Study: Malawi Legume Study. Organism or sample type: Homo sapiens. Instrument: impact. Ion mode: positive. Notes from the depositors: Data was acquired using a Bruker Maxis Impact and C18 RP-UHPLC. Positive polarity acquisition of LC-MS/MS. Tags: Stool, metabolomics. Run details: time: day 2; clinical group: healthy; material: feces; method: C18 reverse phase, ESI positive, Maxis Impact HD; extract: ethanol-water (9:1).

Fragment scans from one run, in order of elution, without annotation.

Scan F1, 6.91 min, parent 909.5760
140.0659 (15), 213.1058 (8), 581.9119 (9), 740.3497 (10), 748.9158 (11), 905.6392 (9), 906.6013 (8), 906.6550 (8), 907.6276 (12), 909.5748 (100)

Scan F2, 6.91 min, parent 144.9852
121.9659 (100), 123.9630 (6), 131.9611 (12), 144.9823 (28)

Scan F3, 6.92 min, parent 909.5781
87.0459 (9), 511.9248 (5), 599.0294 (7), 627.9407 (5), 774.8295 (5), 863.5782 (7), 905.6324 (8), 905.6740 (5), 906.6140 (8), 909.5778 (100)

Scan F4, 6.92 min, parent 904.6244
87.0421 (85), 169.0370 (25), 230.0903 (34), 236.9715 (25), 312.9921 (34), 337.0848 (30), 369.1578 (29), 496.8307 (26), 762.7907 (30), 904.6117 (100)

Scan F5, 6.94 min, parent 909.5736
167.0704 (4), 261.9349 (4), 313.2051 (5), 337.1030 (9), 363.1784 (5), 863.5720 (13), 864.5934 (12), 905.6269 (6), 907.6274 (5), 909.5756 (100)

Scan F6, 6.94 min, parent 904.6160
87.0161 (24), 87.0455 (44), 337.1028 (32), 538.2413 (25), 569.2446 (23), 768.0209 (27), 805.1113 (23), 805.5413 (29), 863.5429 (26), 904.6288 (100)

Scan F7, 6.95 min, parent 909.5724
170.1960 (9), 293.2090 (7), 325.2776 (7), 337.1021 (8), 863.5892 (22), 864.5650 (12), 905.6223 (12), 906.6335 (11), 907.4789 (7), 909.5697 (100)

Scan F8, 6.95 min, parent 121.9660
80.9334 (5), 81.9413 (6), 98.9494 (5), 100.9502 (6), 109.9641 (7), 121.9666 (100)

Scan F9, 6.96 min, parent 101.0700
83.0839 (11), 88.0212 (8), 101.0715 (100)

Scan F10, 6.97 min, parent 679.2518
337.1031 (40), 338.1079 (7), 365.1349 (100), 366.0830 (2), 366.1409 (22), 677.4777 (3)

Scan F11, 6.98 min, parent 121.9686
90.9564 (3), 98.9374 (2), 98.9505 (2), 105.0721 (3), 106.9553 (3), 113.9637 (2), 114.1092 (2), 121.9656 (100)

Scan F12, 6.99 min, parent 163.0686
84.9625 (19), 91.0566 (14), 97.0743 (14), 105.0324 (100), 140.0378 (12)

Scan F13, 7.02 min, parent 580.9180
99.0792 (100), 101.0635 (48), 117.0923 (90), 186.1255 (50), 202.0756 (57), 215.1485 (60), 267.1504 (66), 330.9084 (62), 336.8434 (64), 580.9258 (86)

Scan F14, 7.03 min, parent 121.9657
90.9537 (5), 119.0047 (7), 121.9655 (100)

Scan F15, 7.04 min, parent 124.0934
84.0553 (100), 116.9700 (50)

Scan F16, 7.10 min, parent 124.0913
83.0601 (100), 115.9639 (66)

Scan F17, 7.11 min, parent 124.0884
83.0611 (4), 84.0467 (1), 84.0629 (1), 84.0815 (2), 101.9486 (1), 107.0612 (3), 109.0227 (1), 112.9509 (2), 116.9714 (1), 124.0859 (100)

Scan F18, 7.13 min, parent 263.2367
83.0869 (11), 85.0631 (8), 105.0381 (11), 109.1017 (8), 111.1237 (9), 113.0938 (19), 123.1153 (15), 151.1517 (12), 161.1313 (19), 263.2396 (100)

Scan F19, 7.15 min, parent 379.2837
167.9284 (4), 237.0758 (4), 259.9149 (5), 320.1926 (8), 323.1494 (5), 334.1308 (4), 336.1653 (8), 337.2031 (8), 377.2446 (4), 379.2803 (100)

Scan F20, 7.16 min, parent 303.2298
93.0671 (7), 107.0666 (7), 109.1014 (16), 112.1205 (7), 134.9750 (7), 135.1171 (8), 156.1897 (13), 201.1137 (7), 243.1025 (9), 303.2271 (100)

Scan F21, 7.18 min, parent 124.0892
83.0614 (3), 84.0435 (2), 84.9608 (1), 94.0637 (1), 97.0747 (1), 107.0593 (1), 115.9537 (1), 124.0865 (100)

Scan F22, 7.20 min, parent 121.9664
83.0634 (5), 113.9638 (5), 117.9597 (3), 121.9653 (100)

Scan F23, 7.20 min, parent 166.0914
83.0692 (5), 107.0109 (5), 121.0268 (5), 122.0708 (6), 123.0915 (5), 124.0862 (100), 125.0800 (12), 146.0248 (5), 147.0932 (6), 148.0919 (10)

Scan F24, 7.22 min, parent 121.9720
114.9802 (100)

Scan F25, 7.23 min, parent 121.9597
80.9407 (100), 99.9520 (92), 113.9607 (72)

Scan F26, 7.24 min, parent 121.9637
79.0783 (1), 98.9482 (2), 111.9674 (2), 113.9485 (2), 119.0111 (3), 121.9657 (100)

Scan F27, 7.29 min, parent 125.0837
83.0606 (47), 84.0434 (8), 84.9580 (6), 102.9485 (15), 102.9707 (9), 102.9950 (15), 107.0610 (24), 107.9921 (6), 125.0847 (100)

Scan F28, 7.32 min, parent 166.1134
84.0435 (4), 84.0626 (5), 107.0603 (5), 120.0867 (6), 123.0886 (4), 124.0864 (100), 125.0686 (13), 126.1159 (3), 148.0865 (9), 162.0132 (3)

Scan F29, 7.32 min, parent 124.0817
77.0379 (32), 83.0592 (100), 84.0414 (57), 84.0666 (34), 100.9506 (41)

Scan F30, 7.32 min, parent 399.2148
115.9614 (37), 121.1007 (37), 183.1080 (30), 237.1199 (39), 311.2855 (49), 337.1035 (94), 365.3192 (32), 378.0003 (53), 397.2117 (41), 399.2147 (100)

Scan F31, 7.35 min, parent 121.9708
86.1147 (100), 113.9661 (96), 117.9615 (88)

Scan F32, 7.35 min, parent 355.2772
75.0269 (6), 131.0843 (6), 149.1285 (6), 155.0804 (7), 231.1535 (7), 254.1380 (7), 327.0036 (6), 331.3021 (9), 331.3337 (8), 355.2812 (100)

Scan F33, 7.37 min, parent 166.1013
83.0710 (5), 84.9629 (11), 107.0590 (8), 122.0831 (6), 124.0865 (100), 125.0810 (21), 125.9868 (6), 148.0866 (14), 153.0455 (5), 162.0073 (5)

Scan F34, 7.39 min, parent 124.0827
83.0606 (100), 85.0470 (28), 96.0632 (20), 100.9454 (26), 113.9567 (23)

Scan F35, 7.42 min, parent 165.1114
83.0577 (21), 123.0799 (6), 124.0866 (100), 124.1151 (6), 125.0870 (12), 133.8658 (8), 142.1404 (9), 143.9652 (6), 143.9981 (13), 165.1124 (58)

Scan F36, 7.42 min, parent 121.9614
92.9644 (100), 95.0597 (85)

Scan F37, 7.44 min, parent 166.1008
84.0388 (4), 124.0862 (98), 125.0733 (4), 125.0887 (8), 148.0545 (5), 148.0875 (5), 149.0752 (7), 150.1048 (4), 164.0858 (6), 166.0970 (100)

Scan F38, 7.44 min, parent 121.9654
113.9620 (4), 121.9662 (100)

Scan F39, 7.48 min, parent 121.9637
83.0606 (9), 112.9571 (4), 114.9355 (4), 121.9655 (100)

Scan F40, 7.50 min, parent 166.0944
83.0601 (4), 123.0946 (8), 124.0868 (100), 124.1147 (4), 125.0839 (15), 138.1057 (5), 148.0845 (7), 150.0673 (5), 150.1031 (4), 166.0970 (76)

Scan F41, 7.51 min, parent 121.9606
79.0522 (100), 116.9729 (61)

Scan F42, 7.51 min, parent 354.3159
107.0514 (80), 117.0712 (53), 128.9518 (56), 163.1142 (62), 167.1100 (60), 214.8732 (80), 216.9242 (100), 226.9506 (56), 247.2146 (53), 267.1566 (56)

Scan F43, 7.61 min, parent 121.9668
80.9392 (4), 95.0446 (5), 98.9525 (4), 121.9661 (100)

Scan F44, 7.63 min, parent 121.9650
82.0664 (7), 98.9512 (4), 114.9808 (5), 121.9657 (100)

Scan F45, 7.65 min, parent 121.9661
90.9452 (2), 103.9581 (2), 105.0616 (3), 114.9767 (2), 121.9651 (100)

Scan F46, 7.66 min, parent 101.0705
100.0769 (5), 100.0942 (4), 100.1110 (4), 101.0325 (5), 101.0703 (100)

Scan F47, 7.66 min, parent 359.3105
95.0845 (6), 109.0884 (9), 149.0579 (17), 163.0745 (100), 261.1113 (7), 268.3004 (6), 269.0450 (9), 271.1367 (7), 300.1543 (10), 303.2852 (6)

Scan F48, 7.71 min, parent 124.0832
83.0612 (2), 108.0807 (1), 113.9623 (1), 115.9645 (1), 124.0864 (100)

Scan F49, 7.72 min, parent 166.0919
83.0598 (5), 84.0438 (9), 84.9611 (5), 109.0647 (5), 120.0825 (13), 121.0763 (5), 124.0591 (10), 124.0863 (100), 125.0828 (35), 148.0899 (16)

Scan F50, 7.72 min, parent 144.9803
121.9656 (100), 122.9694 (4), 123.9631 (5), 131.9615 (12), 144.9814 (24)

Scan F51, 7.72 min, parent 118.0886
76.9307 (5), 118.0864 (100)

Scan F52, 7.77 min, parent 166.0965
82.0259 (4), 84.0631 (4), 107.0565 (6), 120.0750 (3), 121.0754 (4), 124.0859 (67), 125.0793 (9), 126.1030 (3), 149.0752 (5), 166.0958 (100)

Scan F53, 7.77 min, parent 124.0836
83.0600 (3), 84.0416 (1), 107.0611 (3), 116.9716 (2), 120.8390 (2), 124.0864 (100)

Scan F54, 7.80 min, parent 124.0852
83.0604 (2), 107.0608 (1), 124.0863 (100)

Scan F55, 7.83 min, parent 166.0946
83.0603 (4), 84.0427 (2), 123.0914 (3), 124.0863 (74), 125.0754 (3), 125.0866 (5), 126.1018 (2), 148.0862 (5), 149.0770 (5), 166.0965 (100)

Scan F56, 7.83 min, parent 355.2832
79.0215 (10), 95.0526 (9), 101.1245 (9), 131.0861 (9), 135.0900 (13), 174.9922 (8), 221.1193 (9), 331.3052 (13), 331.3732 (8), 355.2802 (100)

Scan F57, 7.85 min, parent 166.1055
83.0593 (5), 84.0413 (10), 120.0792 (5), 124.0863 (100), 125.0691 (18), 125.0855 (30), 148.0864 (25), 149.0806 (6), 151.0971 (5), 160.9784 (5)

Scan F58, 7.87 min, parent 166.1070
84.0435 (12), 107.0560 (7), 120.0815 (7), 124.0859 (100), 125.0878 (21), 126.0854 (6), 138.0347 (4), 148.0842 (8), 149.0807 (8), 150.0561 (5)

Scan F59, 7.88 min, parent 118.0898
76.9311 (12), 100.1106 (5), 111.9564 (5), 112.9541 (7), 118.0864 (100)

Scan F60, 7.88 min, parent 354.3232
75.0261 (44), 147.0840 (25), 158.9683 (22), 230.1355 (55), 231.0707 (20), 238.9857 (22), 251.1149 (22), 301.1814 (25), 325.9062 (27), 331.3020 (100)

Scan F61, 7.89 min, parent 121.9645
82.9356 (3), 93.0692 (4), 105.0710 (5), 121.9660 (100)

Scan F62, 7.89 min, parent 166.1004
107.0588 (3), 123.0873 (5), 124.0866 (100), 125.0853 (9), 126.0820 (3), 148.0963 (4), 149.0867 (3), 149.1070 (3), 150.0694 (6), 166.0973 (73)

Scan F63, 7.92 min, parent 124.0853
83.0586 (2), 84.0554 (1), 97.0361 (1), 107.0630 (1), 115.9651 (1), 124.0866 (100)

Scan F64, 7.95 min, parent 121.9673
80.9401 (5), 98.9357 (2), 103.9583 (2), 121.9655 (100)

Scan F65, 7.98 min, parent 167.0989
84.0450 (4), 103.9550 (6), 111.0564 (5), 124.0867 (100), 125.0807 (13), 139.0848 (4), 149.0753 (9), 151.0837 (4), 153.0428 (5), 167.1005 (30)

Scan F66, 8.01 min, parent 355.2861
99.0633 (31), 105.0011 (35), 137.1333 (33), 167.0538 (31), 172.0888 (44), 180.1180 (34), 251.2435 (34), 255.1179 (36), 331.3044 (100), 353.1118 (40)

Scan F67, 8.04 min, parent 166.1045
80.9514 (5), 83.0508 (3), 83.0597 (3), 84.0664 (5), 109.0386 (7), 120.0784 (5), 124.0850 (100), 125.0884 (23), 126.0786 (4), 163.0830 (3)

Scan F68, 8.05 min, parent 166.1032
83.0590 (5), 107.0567 (5), 120.0819 (4), 123.0920 (5), 124.0864 (100), 125.0029 (5), 125.0702 (11), 133.9729 (4), 148.0817 (5), 150.0697 (4)

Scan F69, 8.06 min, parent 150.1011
105.0320 (42), 109.0790 (12), 123.0984 (18), 133.0709 (9), 134.0571 (18), 150.1040 (100)

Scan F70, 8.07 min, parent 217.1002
90.9715 (12), 159.0562 (8), 174.1000 (8), 175.0787 (8), 175.1065 (8), 176.0927 (10), 179.9991 (7), 197.0108 (11), 198.1297 (8), 217.1040 (100)

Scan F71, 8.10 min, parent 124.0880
83.0614 (3), 124.0869 (100)

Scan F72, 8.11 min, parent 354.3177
81.0691 (38), 90.0753 (27), 90.9797 (48), 100.1236 (41), 131.0895 (28), 231.1220 (49), 233.2222 (32), 283.1813 (28), 331.2995 (85), 354.3197 (100)

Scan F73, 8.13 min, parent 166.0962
83.0567 (4), 108.0818 (4), 111.0546 (3), 124.0871 (97), 125.0693 (7), 125.0860 (9), 126.0884 (4), 148.0889 (5), 150.0859 (4), 166.0974 (100)

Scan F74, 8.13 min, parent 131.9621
86.0990 (9), 107.9507 (6), 121.9659 (100), 123.9637 (8), 131.9598 (19)

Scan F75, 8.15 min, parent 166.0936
80.9494 (4), 83.0561 (6), 84.0441 (4), 85.0401 (5), 121.0725 (4), 124.0638 (5), 124.0877 (100), 125.0798 (17), 148.0894 (15), 149.0726 (5)

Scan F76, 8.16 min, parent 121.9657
98.9497 (2), 103.9522 (2), 106.0633 (2), 121.9658 (100)

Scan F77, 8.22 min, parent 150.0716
91.0560 (20), 105.0319 (100), 109.0785 (25), 110.0706 (34), 110.0966 (30), 123.0834 (19), 133.0784 (18), 134.0707 (22)

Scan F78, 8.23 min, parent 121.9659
80.9107 (1), 81.0449 (2), 90.9390 (2), 103.9538 (1), 105.0658 (2), 107.0732 (1), 121.9665 (100)

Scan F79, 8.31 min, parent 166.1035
83.0637 (6), 84.0448 (12), 107.0533 (3), 120.0768 (3), 123.0906 (12), 124.0870 (100), 125.0809 (13), 148.0850 (19), 148.1181 (3), 149.0849 (3)

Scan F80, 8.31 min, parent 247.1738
124.0363 (7), 124.0848 (100), 125.0926 (27), 146.0672 (10), 173.0840 (9), 179.1182 (7), 187.0413 (7), 189.1144 (8), 206.0893 (10), 206.1396 (15)

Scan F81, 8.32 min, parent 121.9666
80.9410 (3), 83.0622 (2), 103.9565 (3), 106.0749 (2), 108.9471 (2), 121.9661 (100)

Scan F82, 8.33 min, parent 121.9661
83.0565 (3), 95.0607 (2), 107.0145 (4), 112.9568 (2), 114.9826 (3), 121.9665 (100)

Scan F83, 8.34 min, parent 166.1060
83.0566 (3), 85.0411 (3), 107.0658 (3), 123.0948 (3), 124.0879 (100), 124.9664 (4), 125.0783 (15), 144.9481 (3), 148.0892 (6), 149.0814 (9)

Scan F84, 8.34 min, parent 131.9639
85.0629 (5), 86.0967 (15), 97.0052 (5), 100.0175 (7), 109.0203 (7), 115.0749 (8), 121.9653 (100), 122.9358 (8), 123.9650 (6), 131.9631 (6)

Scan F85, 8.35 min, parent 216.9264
80.9491 (81), 95.0568 (57), 121.0790 (54), 128.0505 (89), 148.9368 (51), 151.1114 (70), 160.0860 (100), 175.0582 (51), 189.1149 (68), 199.0858 (78)

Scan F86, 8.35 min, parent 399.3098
124.0501 (4), 171.1381 (4), 226.9923 (5), 268.1196 (4), 284.8245 (4), 299.1885 (4), 357.0067 (4), 367.9920 (6), 397.1882 (11), 399.3091 (100)

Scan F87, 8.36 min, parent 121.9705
80.9408 (2), 81.0485 (1), 121.9668 (100)

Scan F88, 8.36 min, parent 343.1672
77.0090 (9), 105.0325 (15), 163.0757 (100), 164.0786 (8), 165.0593 (11), 184.0653 (8), 227.1614 (9), 270.1510 (9), 341.2614 (15), 343.1706 (12)

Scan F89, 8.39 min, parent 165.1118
81.0561 (4), 83.0612 (15), 107.0607 (16), 124.0870 (100), 125.0744 (14), 137.9725 (4), 138.1075 (6), 147.0675 (4), 148.0853 (7), 165.1136 (76)

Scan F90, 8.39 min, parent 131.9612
86.0971 (12), 121.9673 (100), 123.9712 (4)

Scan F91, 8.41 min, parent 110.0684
87.0053 (7), 88.0083 (15), 94.0643 (5), 97.0097 (30), 97.0971 (8), 100.9425 (6), 106.0134 (15), 110.0723 (100)

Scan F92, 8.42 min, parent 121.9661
79.0536 (2), 92.9254 (2), 98.9500 (1), 99.9698 (1), 106.0646 (1), 121.9665 (100)

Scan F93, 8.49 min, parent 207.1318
124.0840 (32), 125.0706 (25), 134.0715 (24), 147.0624 (20), 148.0834 (22), 149.0823 (24), 150.0686 (23), 165.1153 (100), 166.0944 (52), 198.9935 (30)

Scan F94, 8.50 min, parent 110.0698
82.9351 (4), 83.0619 (9), 88.0098 (14), 97.0102 (52), 98.9498 (3), 105.9343 (3), 105.9803 (4), 106.0166 (22), 110.0710 (100)

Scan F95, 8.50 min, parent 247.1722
107.9666 (4), 124.0879 (100), 125.0877 (14), 148.0825 (7), 155.0562 (4), 155.0935 (4), 165.1108 (10), 190.1058 (6), 206.1398 (8), 219.9894 (5)

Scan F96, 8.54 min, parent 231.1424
85.0642 (41), 133.0872 (45), 150.0908 (43), 161.0554 (52), 162.9055 (47), 174.0779 (53), 184.8601 (52), 184.8925 (76), 188.1220 (43), 189.1100 (100)

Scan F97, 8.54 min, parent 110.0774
93.0415 (14), 97.0102 (73), 106.0147 (100)

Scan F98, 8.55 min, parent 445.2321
175.1377 (5), 179.0716 (7), 259.0373 (11), 333.1006 (7), 389.1650 (11), 399.2352 (7), 443.1469 (6), 443.2648 (7), 443.3346 (21), 445.2328 (100)

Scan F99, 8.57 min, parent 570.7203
117.0889 (17), 186.1257 (11), 221.1132 (12), 244.1803 (15), 541.3383 (11), 565.7568 (15), 567.8699 (13), 568.2840 (13), 568.4088 (11), 570.7211 (100)

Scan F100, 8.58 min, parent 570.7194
81.0319 (12), 175.1381 (19), 226.9539 (12), 233.0805 (9), 233.1772 (21), 247.8227 (10), 302.2078 (8), 333.8538 (10), 567.2858 (11), 570.7221 (100)
